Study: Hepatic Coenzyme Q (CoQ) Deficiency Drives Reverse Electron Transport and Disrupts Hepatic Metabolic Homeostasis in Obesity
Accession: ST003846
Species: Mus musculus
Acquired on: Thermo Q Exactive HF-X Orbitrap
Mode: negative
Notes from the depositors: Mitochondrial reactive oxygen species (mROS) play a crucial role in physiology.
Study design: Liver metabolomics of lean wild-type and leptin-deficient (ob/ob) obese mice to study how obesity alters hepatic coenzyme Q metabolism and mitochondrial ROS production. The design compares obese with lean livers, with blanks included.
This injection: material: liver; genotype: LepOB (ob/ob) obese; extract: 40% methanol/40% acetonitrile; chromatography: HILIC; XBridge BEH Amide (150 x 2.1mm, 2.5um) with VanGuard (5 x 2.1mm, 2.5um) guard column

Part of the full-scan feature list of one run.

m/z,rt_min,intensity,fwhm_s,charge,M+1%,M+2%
224.023,5.58,2.3e4,40,-,-,-
243.049,5.58,1.9e4,14,-,-,-
163.025,5.58,1.8e4,19,-,-,-
186.077,5.58,1.8e4,16,-,-,-
157.916,5.58,1.8e4,19,-,-,-
145.014,5.58,1.6e4,41,-,-,-
253.057,5.58,1.6e4,13,-,-,-
305.023,5.60,1.2e5,39,1,11,-
294.120,5.60,8.9e4,5,-,-,-
88.040,5.60,8.7e4,7,-,-,-
218.999,5.60,4.3e4,72,-,-,-
410.988,5.60,2.3e4,37,-,-,-
132.840,5.60,2.1e4,26,-,-,-
140.986,5.63,4.6e4,19,-,-,-
387.026,5.63,4.2e4,37,-,-,-
272.045,5.63,2.8e4,4,-,-,-
216.945,5.63,2.4e4,46,-,-,-
140.956,5.63,2.2e4,50,-,-,-
354.049,5.63,1.8e4,6,-,-,-
173.009,5.63,1.3e4,18,-,-,-
278.062,5.63,1.2e4,6,-,-,-
127.897,5.65,1.1e5,15,-,-,-
196.059,5.65,7.8e4,8,-,-,-
278.981,5.65,1.5e4,11,-,-,-
173.057,5.67,2.7e4,7,-,-,-
154.948,5.70,1.5e5,14,-,-,-
121.030,5.70,1.3e5,79,-,-,-
228.081,5.70,1.3e5,7,-,-,-
98.007,5.70,1.3e5,6,-,-,-
76.970,5.70,1.1e5,14,-,-,-
174.954,5.70,1.0e5,14,-,-,-
196.995,5.70,6.5e4,14,-,-,-
173.958,5.70,6.5e4,14,1,14,-
117.929,5.70,6.4e4,15,-,-,-
114.936,5.70,6.2e4,7,-,-,-
83.025,5.70,6.0e4,64,-,-,-
78.966,5.70,5.4e4,16,-,-,-
165.019,5.70,4.4e4,38,-,-,-
232.979,5.70,4.4e4,14,-,-,-
141.047,5.70,4.1e4,17,-,-,-
126.905,5.70,3.5e4,7,-,-,-
95.980,5.70,3.1e4,14,-,-,-
310.084,5.70,3.0e4,6,-,-,-
208.935,5.70,3.0e4,12,-,-,-
272.993,5.70,2.4e4,7,-,-,-
251.011,5.70,2.0e4,6,-,-,-
226.997,5.70,2.0e4,11,-,-,-
190.990,5.70,1.8e4,6,-,-,-
118.927,5.70,1.6e4,10,-,-,-
382.013,5.70,1.4e4,37,-,-,-
204.971,5.72,5.6e4,13,-,-,-
158.939,5.72,5.1e4,14,-,-,-
232.925,5.72,3.0e4,12,-,-,-
236.916,5.72,2.9e4,12,-,-,-
134.895,5.72,2.5e4,7,-,-,-
240.964,5.72,1.7e4,12,-,-,-
155.947,5.72,1.4e4,12,-,-,-
486.642,5.72,1.3e4,7,-,-,-
196.902,5.74,3.3e4,12,-,-,-
421.002,5.74,3.2e4,14,-,-,-
146.909,5.74,2.9e4,11,-,-,-
414.985,5.74,1.6e4,12,-,-,-
177.949,5.74,1.4e4,12,-,-,-
176.949,5.76,1.4e5,12,-,-,-
195.906,5.76,3.7e4,11,-,-,-
270.943,5.76,2.8e4,10,-,-,-
272.883,5.76,2.3e4,11,-,-,-
254.961,5.76,1.6e4,14,-,-,-
234.921,5.76,1.6e4,12,-,-,-
428.932,5.76,1.5e4,11,-,-,-
280.957,5.76,1.4e4,12,-,-,-
214.833,5.76,1.4e4,27,-,-,-
256.996,5.79,9.0e4,15,1,8,-
181.010,5.79,8.4e4,15,-,-,-
246.981,5.79,8.0e4,14,1,7,-
178.945,5.79,7.5e4,14,-,-,-
338.999,5.79,6.9e4,14,1,11,-
116.973,5.79,4.4e4,11,-,-,-
328.984,5.79,4.1e4,18,-,-,-
236.953,5.79,4.0e4,10,-,-,-
263.013,5.79,4.0e4,16,-,-,-
322.968,5.79,3.9e4,12,-,-,-
286.974,5.79,3.4e4,14,-,-,-
345.016,5.79,3.3e4,37,-,-,-
404.971,5.79,3.1e4,12,-,-,-
176.984,5.79,2.7e4,14,-,-,-
143.916,5.79,2.5e4,5,-,-,-
486.974,5.79,1.9e4,15,-,-,-
346.929,5.79,1.9e4,8,-,-,-
238.912,5.79,1.9e4,11,-,-,-
332.982,5.79,1.8e4,12,-,-,-
118.970,5.79,1.7e4,10,-,-,-
228.932,5.79,1.5e4,11,-,-,-
192.912,5.79,1.4e4,11,-,-,-
162.960,5.79,1.3e4,13,-,-,-
188.940,5.79,1.2e4,13,-,-,-
245.845,5.81,1.1e5,5,-,-,-
247.843,5.81,1.1e5,5,-,-,-
112.923,5.81,1.0e5,8,-,-,-
158.911,5.81,5.6e4,5,-,-,-
178.816,5.81,4.6e4,5,-,-,-
269.890,5.81,4.3e4,7,-,-,-
141.048,5.81,4.2e4,12,-,-,-
142.996,5.81,3.5e4,11,-,-,-
114.921,5.81,3.5e4,7,-,-,-
114.920,5.81,2.8e4,7,-,-,-
158.909,5.81,2.5e4,7,-,-,-
160.908,5.81,2.5e4,7,-,-,-
181.917,5.81,1.5e4,7,-,-,-
116.918,5.81,1.5e4,5,-,-,-
99.926,5.81,1.4e4,15,-,-,-
262.955,5.83,3.3e4,4,-,-,-
144.975,5.83,2.6e4,9,-,-,-
140.029,5.86,1.4e5,6,-,-,-
124.010,5.86,1.2e5,7,-,-,-
243.092,5.86,9.3e4,7,-,-,-
184.019,5.86,7.2e4,7,-,-,-
102.056,5.86,6.9e4,11,-,-,-
417.322,5.86,3.8e4,11,-,-,-
120.017,5.86,3.1e4,6,-,-,-
140.005,5.86,2.6e4,5,-,-,-
267.091,5.86,2.2e4,14,-,-,-
241.120,5.86,1.6e4,10,-,-,-
192.958,5.86,1.3e4,21,-,-,-
392.938,5.88,6.7e4,11,-,-,-
187.002,5.88,2.6e4,7,-,-,-
572.861,5.88,2.5e4,8,-,-,-
341.069,5.88,2.4e4,5,-,-,-
592.937,5.88,2.0e4,12,-,-,-
296.901,5.88,1.5e4,8,-,-,-
566.900,5.88,1.3e4,7,-,-,-
630.903,5.90,1.4e5,7,-,-,-
686.812,5.90,1.2e5,7,-,-,-
142.975,5.90,1.1e5,8,-,-,-
454.918,5.90,1.1e5,5,-,-,-
452.902,5.90,9.3e4,5,-,-,-
550.879,5.90,8.8e4,5,-,-,-
784.790,5.90,8.1e4,5,-,-,-
312.933,5.90,7.7e4,7,-,-,-
137.996,5.90,7.6e4,11,-,-,-
608.911,5.90,7.5e4,7,-,-,-
534.923,5.90,7.2e4,7,-,-,-
632.900,5.90,7.1e4,5,-,-,-
588.834,5.90,6.8e4,5,-,-,-
648.856,5.90,6.4e4,5,-,-,-
508.886,5.90,6.0e4,5,-,-,-
294.903,5.90,5.9e4,12,-,-,-
171.007,5.90,5.8e4,7,-,-,-
688.811,5.90,5.7e4,5,-,-,-
786.789,5.90,5.5e4,5,-,-,-
392.880,5.90,4.6e4,8,-,-,-
604.865,5.90,4.4e4,5,-,-,-
212.957,5.90,4.2e4,7,-,-,-
490.914,5.90,4.0e4,8,-,-,-
650.854,5.90,3.9e4,5,-,-,-
490.857,5.90,3.9e4,8,-,-,-
97.977,5.90,2.8e4,7,-,-,-
354.925,5.90,2.7e4,5,-,-,-
159.025,5.90,2.7e4,4,-,-,-
614.929,5.90,2.6e4,7,-,-,-
768.817,5.90,2.5e4,7,-,-,-
468.924,5.90,2.3e4,12,-,-,-
439.046,5.90,1.8e4,5,-,-,-
394.936,5.90,1.8e4,10,-,-,-
492.855,5.90,1.7e4,7,-,-,-
672.836,5.90,1.4e4,7,-,-,-
160.968,5.90,1.4e4,7,-,-,-
318.973,5.90,1.3e4,8,-,-,-
158.970,5.92,1.1e5,7,-,-,-
202.939,5.92,4.5e4,5,-,-,-
156.506,5.92,4.3e4,7,-,-,-
157.479,5.92,4.3e4,7,-,-,-
141.047,5.92,2.9e4,7,-,-,-
157.262,5.92,2.6e4,7,-,-,-
204.936,5.92,2.5e4,5,-,-,-
588.892,5.92,1.8e4,7,-,-,-
158.952,5.92,1.7e4,5,-,-,-
394.878,5.92,1.6e4,7,-,-,-
492.913,5.92,1.4e4,7,-,-,-
320.997,5.94,1.2e5,13,-,-,-
418.974,5.94,9.2e4,10,-,-,-
114.980,5.94,8.5e4,13,-,-,-
294.961,5.94,5.4e4,11,-,-,-
516.951,5.94,4.4e4,8,-,-,-
265.075,5.94,3.6e4,11,-,-,-
670.837,5.94,3.3e4,8,-,-,-
494.960,5.94,3.1e4,13,-,-,-
370.947,5.94,2.5e4,13,-,-,-
233.007,5.94,2.3e4,8,-,-,-
388.912,5.94,1.4e4,7,-,-,-
632.883,5.94,1.4e4,7,-,-,-
180.038,5.94,1.2e4,11,-,-,-
105.955,5.97,1.2e5,6,-,-,-
204.968,5.97,2.1e4,6,-,-,-
474.883,5.97,1.5e4,7,-,-,-
190.036,5.97,1.4e4,6,-,-,-
123.020,5.97,1.3e4,14,-,-,-
168.030,5.97,1.2e4,15,-,-,-
125.899,5.99,1.5e5,33,-,-,-
88.040,5.99,9.3e4,6,-,-,-
161.046,5.99,9.0e4,14,-,-,-
182.922,5.99,5.4e4,10,-,-,-
396.983,5.99,5.4e4,14,-,-,-
98.907,5.99,4.7e4,4,-,-,-
278.929,5.99,4.6e4,9,-,-,-
181.917,5.99,3.4e4,7,-,-,-
376.906,5.99,3.2e4,10,-,-,-
196.025,5.99,3.2e4,7,-,-,-
376.964,5.99,2.9e4,7,-,-,-
116.960,5.99,2.7e4,9,-,-,-
272.970,5.99,2.4e4,18,-,-,-
100.905,5.99,2.4e4,6,-,-,-
145.014,5.99,2.2e4,18,-,-,-
170.044,5.99,2.1e4,4,-,-,-
100.904,5.99,1.8e4,6,-,-,-
196.984,5.99,1.4e4,19,-,-,-
458.909,5.99,1.4e4,6,-,-,-
334.896,5.99,1.3e4,6,-,-,-
452.950,5.99,1.3e4,10,-,-,-
180.924,6.01,1.2e5,18,-,-,-
154.948,6.01,1.1e5,6,-,-,-
127.897,6.01,7.7e4,28,-,-,-
174.954,6.01,5.0e4,6,-,-,-
160.949,6.01,4.8e4,7,-,-,-
354.973,6.01,2.9e4,16,-,-,-
236.919,6.01,2.6e4,8,-,-,-
278.987,6.01,2.3e4,14,-,-,-
360.932,6.01,2.2e4,8,-,-,-
436.918,6.01,1.4e4,7,-,-,-
215.033,6.01,1.3e4,16,-,-,-
138.020,6.01,1.3e4,20,-,-,-
270.935,6.01,1.2e4,7,-,-,-
96.009,6.01,1.2e4,18,-,-,-
221.801,6.04,1.5e5,17,-,-,-
178.816,6.04,5.1e4,17,-,-,-
140.987,6.04,4.4e4,29,-,-,-
157.873,6.04,3.4e4,17,-,-,-
134.837,6.04,2.5e4,8,-,-,-
132.840,6.04,2.3e4,8,-,-,-
144.067,6.04,1.9e4,10,-,-,-
318.922,6.04,1.7e4,8,-,-,-
442.935,6.04,1.4e4,8,-,-,-
174.955,6.07,2.0e4,7,-,-,-
127.051,6.07,1.9e4,6,-,-,-
360.990,6.07,1.7e4,25,-,-,-
478.987,6.07,1.7e4,16,-,-,-
436.976,6.07,1.6e4,14,-,-,-
187.098,6.07,1.5e4,10,-,-,-
302.890,6.07,1.3e4,11,-,-,-
124.008,6.09,7.7e4,21,-,-,-
262.955,6.09,4.3e4,17,-,-,-
344.958,6.09,2.4e4,17,-,-,-
338.942,6.09,2.0e4,14,-,-,-
302.948,6.09,2.0e4,14,-,-,-
456.995,6.09,1.8e4,15,-,-,-
159.870,6.11,1.8e4,18,-,-,-
204.913,6.11,1.7e4,13,-,-,-
420.945,6.11,1.3e4,13,-,-,-
220.945,6.13,3.4e4,15,-,-,-
236.953,6.13,2.9e4,14,-,-,-
180.942,6.13,2.1e4,15,-,-,-
286.916,6.13,1.8e4,14,-,-,-
180.813,6.13,1.7e4,14,-,-,-
132.841,6.13,1.6e4,10,-,-,-
332.982,6.13,1.3e4,14,-,-,-
190.016,6.16,9.5e4,7,-,-,-
374.992,6.16,6.4e4,18,1,11,-
132.982,6.16,5.1e4,17,-,-,-
141.048,6.16,4.1e4,17,-,-,-
99.926,6.16,3.1e4,12,-,-,-
181.917,6.16,2.9e4,10,-,-,-
148.005,6.16,1.5e4,7,-,-,-
266.002,6.16,1.4e4,5,-,-,-
288.076,6.16,1.2e4,5,-,-,-
131.035,6.18,7.9e4,15,-,-,-
322.968,6.18,2.7e4,14,-,-,-
110.008,6.18,1.7e4,5,-,-,-
178.945,6.20,1.2e5,11,-,-,-
76.970,6.20,9.1e4,20,-,-,-
236.759,6.20,8.0e4,12,-,-,-
212.066,6.20,6.3e4,7,-,-,-
238.912,6.20,2.3e4,6,-,-,-
180.943,6.20,2.1e4,11,-,-,-
165.019,6.20,2.1e4,10,-,-,-
152.044,6.20,2.1e4,6,-,-,-
240.964,6.20,2.0e4,12,-,-,-
157.871,6.20,1.9e4,17,-,-,-
180.935,6.20,1.7e4,15,-,-,-
254.961,6.20,1.4e4,15,-,-,-
249.841,6.23,8.9e4,18,-,-,-
204.971,6.23,6.3e4,11,-,-,-
158.993,6.23,4.8e4,8,-,-,-
159.887,6.23,3.7e4,17,-,-,-
99.972,6.23,3.5e4,8,-,-,-
362.960,6.23,1.4e4,10,-,-,-
174.954,6.25,1.4e5,6,-,-,-
142.996,6.25,8.0e4,54,-,-,-
140.986,6.25,5.6e4,8,-,-,-
100.986,6.25,4.8e4,17,-,-,-
137.918,6.25,4.5e4,18,-,-,-
144.976,6.25,4.2e4,17,-,-,-
352.946,6.25,3.4e4,4,-,-,-
270.943,6.25,3.1e4,10,-,-,-
146.966,6.25,2.4e4,6,-,-,-
404.971,6.25,2.3e4,12,-,-,-
156.943,6.25,1.5e4,7,-,-,-
155.947,6.25,1.4e4,17,-,-,-
142.999,6.25,1.4e4,15,-,-,-
98.907,6.27,4.9e4,11,-,-,-
263.097,6.27,3.9e4,5,-,-,-
368.977,6.27,3.7e4,59,-,-,-
157.916,6.27,3.4e4,20,-,-,-
204.968,6.27,2.7e4,12,-,-,-
202.988,6.27,1.4e4,48,-,-,-
217.178,6.27,1.2e4,32,-,-,-
492.990,6.30,1.4e5,6,-,-,-
328.984,6.30,1.0e5,22,-,-,-
138.965,6.30,9.7e4,10,-,-,-
403.000,6.30,9.7e4,5,-,-,-
92.977,6.30,8.8e4,10,-,-,-
545.015,6.30,8.5e4,6,-,-,-
739.001,6.30,7.5e4,6,-,-,-
511.018,6.30,5.5e4,5,-,-,-
267.091,6.30,4.7e4,8,-,-,-
627.019,6.30,4.7e4,5,-,-,-
532.983,6.30,3.7e4,6,-,-,-
94.975,6.30,3.7e4,8,-,-,-
82.003,6.30,3.5e4,6,-,-,-
587.003,6.30,1.8e4,6,-,-,-
317.977,6.30,1.6e4,15,-,-,-
574.993,6.32,1.4e5,6,-,-,-
509.022,6.32,1.1e5,6,-,-,-
143.991,6.32,1.0e5,7,-,-,-
320.997,6.32,1.0e5,6,-,-,-
120.017,6.32,8.9e4,5,-,-,-
140.604,6.32,8.7e4,5,-,-,-
141.432,6.32,8.5e4,5,-,-,-
417.322,6.32,8.4e4,5,-,-,-
155.033,6.32,8.2e4,6,-,-,-
265.075,6.32,8.1e4,5,-,-,-
171.028,6.32,8.0e4,5,-,-,-
113.025,6.32,7.8e4,5,-,-,-
122.022,6.32,5.9e4,5,-,-,-
568.976,6.32,4.4e4,10,-,-,-
450.980,6.32,3.4e4,8,-,-,-
283.029,6.32,3.4e4,6,-,-,-
327.046,6.32,3.2e4,5,-,-,-
166.984,6.32,3.1e4,8,-,-,-
215.015,6.32,3.0e4,5,-,-,-
505.001,6.32,2.3e4,8,-,-,-
88.055,6.32,2.0e4,5,-,-,-
141.729,6.32,1.9e4,6,-,-,-
422.997,6.32,1.9e4,11,-,-,-
163.025,6.32,1.8e4,9,-,-,-
140.153,6.32,1.6e4,5,-,-,-
140.311,6.32,1.4e4,8,-,-,-
221.031,6.34,1.4e5,5,-,-,-
209.983,6.34,1.4e5,5,-,-,-
281.073,6.34,1.1e5,4,-,-,-
211.982,6.34,9.2e4,5,-,-,-
374.042,6.34,7.4e4,6,-,-,-
83.025,6.34,4.8e4,35,-,-,-
129.056,6.34,3.7e4,96,-,-,-
89.037,6.34,3.5e4,6,-,-,-
456.045,6.34,3.4e4,5,-,-,-
192.879,6.34,3.2e4,9,-,-,-
196.025,6.34,3.0e4,8,-,-,-
197.994,6.34,2.8e4,10,-,-,-
190.036,6.34,2.6e4,9,-,-,-
302.999,6.34,2.3e4,15,-,-,-
144.066,6.34,2.0e4,9,-,-,-
163.088,6.34,1.5e4,41,-,-,-
123.020,6.34,1.4e4,9,-,-,-
141.048,6.36,1.4e5,8,1,14,-
274.872,6.36,1.3e5,5,-,-,-
128.033,6.36,1.1e5,6,-,-,-
239.970,6.36,5.6e4,79,-,-,-
210.036,6.36,5.1e4,8,-,-,-
84.009,6.36,4.7e4,5,-,-,-
292.039,6.36,4.6e4,8,-,-,-
181.917,6.36,4.0e4,11,-,-,-
440.014,6.36,3.2e4,5,-,-,-
220.083,6.36,2.2e4,7,-,-,-
129.889,6.36,2.0e4,13,-,-,-
246.030,6.38,1.5e5,8,-,-,-
114.902,6.38,1.2e5,4,-,-,-
159.887,6.38,1.1e5,13,-,-,-
328.033,6.38,7.9e4,8,-,-,-
173.958,6.38,6.7e4,50,1,21,-
232.979,6.38,6.3e4,22,-,-,-
410.036,6.38,5.0e4,8,-,-,-
358.011,6.38,4.1e4,5,-,-,-
276.008,6.38,3.6e4,5,-,-,-
139.915,6.38,3.0e4,5,-,-,-
241.968,6.38,2.8e4,19,-,-,-
141.913,6.38,1.9e4,4,-,-,-
316.000,6.38,1.7e4,5,-,-,-
492.039,6.38,1.7e4,7,-,-,-
450.029,6.38,1.6e4,8,-,-,-
137.918,6.40,1.4e5,5,-,-,-
